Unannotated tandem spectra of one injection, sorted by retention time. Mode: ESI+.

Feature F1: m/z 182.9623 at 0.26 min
162.9936 / 1000
134.9986 / 921
153.0092 / 436
116.9881 / 199
172.9778 / 177
144.9829 / 118
98.9775 / 50
105.0032 / 28
86.9927 / 25

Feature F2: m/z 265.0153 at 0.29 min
122.0712 / 1000
218.9835 / 334
144.0477 / 268
200.9726 / 60
81.0448 / 44
190.9884 / 43
241.9992 / 23

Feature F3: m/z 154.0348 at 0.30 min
131.0188 / 1000
154.0347 / 422
149.0294 / 245
100.0243 / 165
113.0082 / 116
95.0603 / 83
118.0348 / 64
144.0501 / 62
133.0594 / 48
103.0240 / 41
136.0242 / 34
82.0138 / 32
122.0712 / 29
112.0868 / 24
128.0191 / 22

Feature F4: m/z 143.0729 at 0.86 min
120.0235 / 1000
143.0728 / 422
84.9596 / 306
97.0076 / 199
99.0441 / 101
102.0128 / 82
120.9810 / 61
78.9968 / 55
128.0616 / 44
102.9706 / 43
102.0219 / 42
86.0960 / 39

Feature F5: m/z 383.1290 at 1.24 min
223.0291 / 1000
241.0397 / 194
221.0130 / 190
96.0271 / 63
75.0289 / 59
74.1067 / 55

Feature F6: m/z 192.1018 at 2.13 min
192.1017 / 1000
133.0646 / 176

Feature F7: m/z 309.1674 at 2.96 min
309.1660 / 1000
84.0807 / 33
67.0547 / 25
107.0491 / 23
136.1709 / 23
60.0091 / 22
97.1209 / 21
56.0412 / 19

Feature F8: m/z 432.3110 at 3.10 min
414.3013 / 1000
217.1261 / 684
86.0964 / 571
84.0807 / 468
239.0181 / 458
142.1193 / 446
267.2346 / 425
80.0089 / 410
55.9908 / 307

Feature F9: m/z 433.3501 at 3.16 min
415.3029 / 1000
114.0917 / 69
70.0652 / 42
137.0584 / 38
101.1039 / 37

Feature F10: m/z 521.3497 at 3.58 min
521.3502 / 1000
380.3308 / 812
398.3416 / 523
460.2970 / 179
478.3077 / 41
381.3324 / 18

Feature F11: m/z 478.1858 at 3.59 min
478.1874 / 1000
380.3308 / 827
320.0914 / 199
321.0983 / 150
398.3415 / 127
176.0699 / 47
380.2843 / 43
98.0963 / 30
84.0804 / 24
368.9309 / 23
52.0317 / 20

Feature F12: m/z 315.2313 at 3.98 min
297.2206 / 1000
315.2286 / 684
269.1901 / 294
159.1168 / 275
97.0648 / 272
279.2106 / 258
81.0700 / 253
133.1011 / 218
161.1323 / 214
145.1008 / 208
107.0855 / 192
119.0855 / 184
95.0854 / 181
173.1325 / 173
225.1630 / 172
105.0694 / 170
213.1631 / 167
131.0855 / 154
147.1169 / 151
121.1012 / 150
171.1163 / 142
175.1117 / 140

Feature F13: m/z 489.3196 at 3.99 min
489.3168 / 1000
84.0809 / 156
107.0857 / 138
93.0700 / 133
95.0854 / 120
471.3111 / 115
173.1331 / 106
133.1012 / 101
130.0861 / 95
189.1242 / 91
271.2019 / 81
227.1823 / 80
159.1161 / 71
135.1164 / 71
260.2951 / 69
131.0852 / 67
137.0960 / 66
74.9237 / 51
65.9601 / 49

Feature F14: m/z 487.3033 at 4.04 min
487.3013 / 1000
121.0647 / 168
93.0699 / 130
107.0857 / 119
109.1013 / 117
95.0855 / 115
81.0699 / 110
121.1011 / 102
105.0698 / 100
469.2901 / 98
135.1158 / 79
133.1010 / 77
159.1160 / 69
149.1319 / 69
173.1323 / 68
193.1568 / 67
161.1328 / 64
185.1306 / 63
371.0560 / 62
119.0848 / 60
147.1160 / 59
105.0897 / 51

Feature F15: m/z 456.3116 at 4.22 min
456.3080 / 1000
144.1018 / 138
109.1011 / 111
95.0854 / 108
93.0700 / 105
121.1013 / 104
107.0855 / 102
201.1626 / 71
145.1004 / 61
119.0856 / 60
159.1161 / 60
160.1207 / 58
135.0804 / 56
412.3230 / 53
147.1166 / 51
139.1087 / 51
134.1040 / 50
191.1423 / 49
161.1324 / 48
131.0846 / 46
151.8375 / 45
55.0550 / 40

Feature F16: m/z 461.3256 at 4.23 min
461.3310 / 1000
219.1379 / 508
203.1431 / 251
173.1326 / 139
119.0855 / 135
95.0856 / 133
107.0857 / 129
201.1272 / 115
121.1010 / 111
147.1164 / 108
133.1011 / 101
161.0958 / 100
159.1167 / 98
109.1013 / 88
157.1013 / 86
285.1852 / 85
105.0698 / 83
93.0700 / 80
221.1530 / 78
143.0858 / 76
81.0700 / 72
161.1322 / 67

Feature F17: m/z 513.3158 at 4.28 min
513.3167 / 1000
423.3366 / 769
467.3261 / 197
469.3282 / 51
329.7242 / 29
449.3145 / 29
98.0967 / 28
322.0107 / 22
216.9967 / 22

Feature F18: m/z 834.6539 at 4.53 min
398.3417 / 1000
399.3450 / 936
400.3472 / 128
693.7205 / 28
827.9667 / 28
276.8453 / 27
67.8886 / 27
160.1437 / 27
395.2286 / 27
371.2251 / 26
296.9438 / 25
121.1303 / 25
72.9827 / 21

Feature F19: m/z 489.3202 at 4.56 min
489.3171 / 1000
187.1476 / 104
121.1011 / 104
95.0854 / 97
175.1484 / 91
109.1012 / 88
119.0855 / 87
93.0697 / 81
145.1008 / 77
107.0853 / 77
233.1533 / 76
161.1322 / 65
133.1013 / 65
173.1328 / 62
159.1167 / 59
147.1169 / 58
105.0698 / 57
163.1478 / 57
219.1370 / 56
471.3008 / 56
81.0699 / 55
123.1164 / 53

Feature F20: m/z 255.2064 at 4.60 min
129.1022 / 1000
84.0809 / 187
159.1168 / 112
173.1325 / 97
145.1011 / 86
238.2163 / 69
81.0700 / 68
57.0703 / 65
199.1479 / 64
147.1173 / 63
105.0699 / 60
109.1012 / 49
161.1328 / 48
121.1011 / 45
95.0856 / 43
93.0700 / 41
107.0856 / 37
119.0854 / 34
185.1324 / 32
213.1637 / 27
131.0857 / 26
133.1009 / 26

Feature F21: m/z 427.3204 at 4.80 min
427.3243 / 1000
95.0855 / 629
81.0698 / 482
121.1014 / 440
107.0857 / 410
159.1171 / 405
93.0698 / 392
253.1950 / 373
109.1010 / 359
409.3176 / 342
147.1167 / 339
97.1012 / 339
69.0702 / 296
145.1010 / 289
123.1168 / 283
185.1322 / 277
161.1324 / 275
157.1009 / 274
70.0654 / 267
271.2048 / 267
199.1483 / 262
203.1429 / 261

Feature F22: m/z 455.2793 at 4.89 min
455.2751 / 1000
95.0856 / 247
233.1170 / 226
185.0961 / 216
119.0855 / 214
107.0855 / 207
173.1323 / 204
121.1011 / 202
109.1012 / 200
231.1015 / 198
145.1013 / 195
133.1012 / 174
187.1120 / 170
135.1167 / 168
159.1167 / 165
81.0700 / 159
185.1321 / 159
161.1324 / 157
157.1010 / 149
171.1169 / 148
147.1168 / 144
93.0699 / 140

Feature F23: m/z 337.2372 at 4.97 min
209.1327 / 1000
301.2156 / 822
95.0855 / 812
107.0854 / 770
163.1116 / 666
121.1010 / 546
319.2438 / 542
227.1432 / 512
81.0700 / 477
135.1168 / 475
93.0699 / 382
119.0854 / 345
159.1169 / 345
161.1323 / 326
283.2058 / 310
203.1427 / 304
109.1012 / 298
177.1272 / 296
97.1012 / 295
133.1010 / 290
189.1272 / 278
147.1167 / 271

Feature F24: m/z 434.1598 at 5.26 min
320.0915 / 1000
434.1599 / 238
306.0759 / 219
321.0968 / 35
391.1850 / 20

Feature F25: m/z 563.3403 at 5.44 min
563.3401 / 1000
277.0891 / 654
471.2935 / 307
277.0657 / 15
219.9900 / 15
186.0264 / 14

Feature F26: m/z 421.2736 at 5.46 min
185.1323 / 1000
375.2680 / 911
173.1324 / 866
171.1167 / 643
119.0855 / 637
421.2709 / 561
145.1011 / 524
105.0698 / 494
189.1272 / 437
157.1011 / 411
147.1167 / 385
131.0854 / 338
159.1169 / 335
143.0854 / 299
93.0698 / 249
95.0854 / 236
107.0854 / 226
135.0803 / 224
81.0700 / 190
133.1010 / 170
121.1010 / 160
403.2614 / 157

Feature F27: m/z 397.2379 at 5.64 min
334.2477 / 1000
333.2399 / 436
233.1512 / 284
397.2381 / 228
277.1772 / 207
209.1147 / 183
180.1120 / 177
96.0181 / 156
261.2191 / 121
263.1614 / 101
191.1406 / 98
349.2352 / 60
109.0260 / 48
195.0994 / 44
234.1591 / 40
86.9874 / 38
137.0936 / 35
179.1045 / 33
210.1222 / 31
366.2381 / 29
109.1013 / 28
81.0700 / 27

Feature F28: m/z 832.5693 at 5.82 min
299.2580 / 1000
62.0604 / 259
422.2659 / 212
440.2776 / 176
379.2262 / 70
643.2335 / 68
268.2643 / 64
611.7534 / 62
329.9004 / 60
343.6923 / 59
240.2943 / 57
124.1357 / 56
176.1914 / 50
94.9578 / 46

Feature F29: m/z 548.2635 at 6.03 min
320.0916 / 1000
306.0757 / 219
548.2629 / 130
321.0977 / 31
292.0972 / 20

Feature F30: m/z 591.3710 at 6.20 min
591.3710 / 1000
277.0895 / 950
499.3235 / 304
343.1658 / 81
484.2629 / 41
360.6767 / 38
156.1843 / 35
63.9606 / 35

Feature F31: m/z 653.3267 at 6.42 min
176.9924 / 1000
339.0448 / 806
499.3239 / 561
653.3264 / 556
246.9981 / 501
195.0030 / 297
265.0086 / 292
561.2840 / 200
228.9864 / 58
321.0333 / 56
149.0210 / 55
120.9663 / 55
279.0221 / 55
185.0426 / 50
312.1020 / 49
134.9818 / 48
204.9870 / 45
223.1801 / 40
249.9167 / 39
91.8652 / 37
118.8473 / 36

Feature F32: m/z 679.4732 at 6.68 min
176.9923 / 1000
339.0450 / 905
525.3389 / 591
246.9980 / 491
195.0028 / 415
265.0078 / 345
679.4729 / 275
587.2963 / 124
335.1662 / 96
120.9660 / 94
321.0346 / 84
353.1777 / 72
228.9883 / 69
353.2293 / 66
149.0205 / 62
185.0422 / 55
115.0368 / 55
204.9866 / 53
264.9810 / 49
365.2298 / 42
226.9910 / 39
279.0249 / 39

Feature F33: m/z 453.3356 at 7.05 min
119.0856 / 1000
159.1167 / 975
109.1012 / 863
95.0854 / 834
389.2857 / 727
121.1010 / 688
93.0699 / 668
107.0854 / 650
147.1167 / 593
435.3247 / 538
133.1010 / 525
135.1165 / 523
123.1168 / 491
145.1009 / 457
81.0699 / 456
161.1321 / 411
187.1477 / 342
69.0703 / 328
185.1319 / 328
171.1177 / 319
213.1270 / 306
217.1956 / 286

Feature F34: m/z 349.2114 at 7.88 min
86.0962 / 1000
121.1013 / 573
81.0701 / 489
346.2949 / 458
341.9376 / 441
221.8989 / 395
168.8479 / 379
318.8653 / 375
135.1167 / 349

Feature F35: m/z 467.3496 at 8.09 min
116.0707 / 1000
86.0967 / 530
173.0597 / 501
221.9396 / 460
70.0652 / 429
301.1927 / 417
162.9012 / 413
241.7848 / 410
140.8723 / 391
81.0215 / 338
50.9074 / 331

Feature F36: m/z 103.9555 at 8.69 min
62.9294 / 1000
58.0655 / 76
60.0813 / 40

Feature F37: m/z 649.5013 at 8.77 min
349.2345 / 1000
649.4978 / 297
323.2560 / 162
74.0105 / 50
145.1461 / 50

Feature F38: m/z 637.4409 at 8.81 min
357.2010 / 1000
339.1898 / 455
325.2120 / 106
637.4476 / 100
257.1121 / 91
295.2242 / 85
557.0734 / 82
314.6658 / 81
312.9345 / 76
69.0636 / 75
284.9713 / 68

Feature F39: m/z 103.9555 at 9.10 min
62.9294 / 1000
58.0656 / 54
60.0812 / 43
72.9999 / 20

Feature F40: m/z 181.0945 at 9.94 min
116.9717 / 1000
139.9874 / 347
181.0951 / 104
109.9809 / 57
57.9352 / 46
70.9709 / 40

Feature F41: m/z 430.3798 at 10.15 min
165.0909 / 1000
430.3801 / 669
90.9766 / 509
164.0829 / 497
158.9638 / 273
226.9511 / 184
205.1217 / 121
306.6919 / 53
279.9079 / 47
136.0880 / 46
258.0897 / 45
61.9486 / 39
146.1829 / 37

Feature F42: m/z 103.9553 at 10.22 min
62.9294 / 1000
75.6114 / 60
56.8171 / 52
54.5247 / 46
55.4440 / 42
50.0228 / 39

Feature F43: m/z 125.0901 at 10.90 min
125.0903 / 1000
63.9179 / 59
70.9000 / 48

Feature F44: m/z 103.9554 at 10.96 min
62.9294 / 1000
63.5740 / 22

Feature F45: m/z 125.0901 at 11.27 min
125.0903 / 1000
84.0446 / 70
58.9281 / 68
55.8970 / 64
75.9422 / 55

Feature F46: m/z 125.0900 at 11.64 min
125.0902 / 1000
65.2627 / 53
59.3122 / 51

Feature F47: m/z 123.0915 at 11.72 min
123.0915 / 1000
83.0604 / 59

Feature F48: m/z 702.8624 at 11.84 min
226.9512 / 1000
158.9639 / 545
90.9766 / 427
362.9258 / 130
294.9386 / 45

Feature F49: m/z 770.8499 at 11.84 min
226.9512 / 1000
90.9766 / 524
158.9641 / 494
362.9266 / 162
685.9519 / 52
366.7204 / 48
757.3974 / 41
249.2177 / 41
639.6680 / 39
221.1180 / 38
122.1006 / 34
50.9946 / 26

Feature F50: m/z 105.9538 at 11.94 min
64.9276 / 1000
97.0076 / 764
78.9972 / 136
60.9868 / 80
99.0033 / 75
100.9990 / 21

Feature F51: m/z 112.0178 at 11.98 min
89.0019 / 1000
70.9420 / 991
98.0072 / 493
88.9524 / 481
88.0042 / 107
106.9628 / 100
71.9405 / 66
97.0095 / 53
79.9965 / 24

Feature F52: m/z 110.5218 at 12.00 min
87.0040 / 1000
88.0041 / 188
77.9989 / 102
97.0094 / 101
96.0092 / 91
72.9373 / 59
90.9476 / 32

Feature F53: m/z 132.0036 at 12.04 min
72.9373 / 1000
113.9636 / 592
90.9476 / 480
88.0042 / 430
122.0191 / 404
97.0094 / 229
99.0032 / 216
90.9032 / 202
89.0020 / 183
62.9294 / 143
121.9660 / 122
98.0072 / 101
108.9582 / 99
115.9639 / 76
73.0287 / 37
117.9594 / 28
108.9138 / 24
116.9724 / 22

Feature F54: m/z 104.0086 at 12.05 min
97.0076 / 1000
62.9294 / 424
78.9972 / 186
60.9868 / 85
99.0032 / 75

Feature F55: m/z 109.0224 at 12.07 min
67.9352 / 1000
87.0040 / 925
86.0064 / 701
72.9373 / 118
77.9989 / 98
96.0092 / 86
90.9476 / 82
77.0012 / 73
95.0116 / 67
68.9430 / 62
85.9455 / 45
68.9353 / 28
103.9557 / 27
74.9977 / 21
51.9405 / 20

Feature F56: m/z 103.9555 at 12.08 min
97.0076 / 1000
62.9294 / 334
78.9972 / 167
60.9868 / 71
99.0032 / 68

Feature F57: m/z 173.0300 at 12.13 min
150.0141 / 1000
122.0191 / 611
149.9401 / 278
132.0035 / 160
99.0031 / 99
90.9033 / 85
131.9298 / 70
131.9741 / 68
149.9858 / 28
173.0301 / 26
167.9507 / 25
104.0084 / 24

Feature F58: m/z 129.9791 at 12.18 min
87.0040 / 1000
113.9636 / 246
97.0075 / 176
88.9525 / 161
77.9989 / 109
96.0092 / 106
70.9420 / 82
111.9683 / 78
86.0064 / 66
129.9786 / 36
120.0235 / 34
106.9630 / 31
78.9972 / 31

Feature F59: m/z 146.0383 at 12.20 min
122.0191 / 1000
123.0227 / 724
123.9644 / 642
124.0149 / 356
121.9660 / 219
97.0077 / 165
122.9696 / 119
64.9276 / 89
62.9295 / 81
118.9671 / 79
122.9628 / 69
102.9893 / 61
104.9073 / 48
105.9536 / 47
90.9469 / 36
108.9881 / 36
55.9354 / 31

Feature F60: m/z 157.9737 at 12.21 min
125.0024 / 1000
106.9917 / 414
97.0076 / 373
78.9971 / 107
111.9681 / 59
129.9786 / 44
116.9680 / 43
74.9377 / 32
115.9636 / 31
55.9347 / 29
134.9732 / 27
68.9432 / 20

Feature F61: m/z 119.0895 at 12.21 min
119.0896 / 1000
59.9306 / 254
97.0075 / 78
60.0767 / 73
78.9306 / 58
72.9373 / 35
58.0657 / 35
76.9329 / 35
90.9477 / 34
59.0733 / 34
77.9334 / 33
96.9416 / 31
59.0690 / 27
100.9573 / 25

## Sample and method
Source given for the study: environmental samples
MS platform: Q Exactive
Sample: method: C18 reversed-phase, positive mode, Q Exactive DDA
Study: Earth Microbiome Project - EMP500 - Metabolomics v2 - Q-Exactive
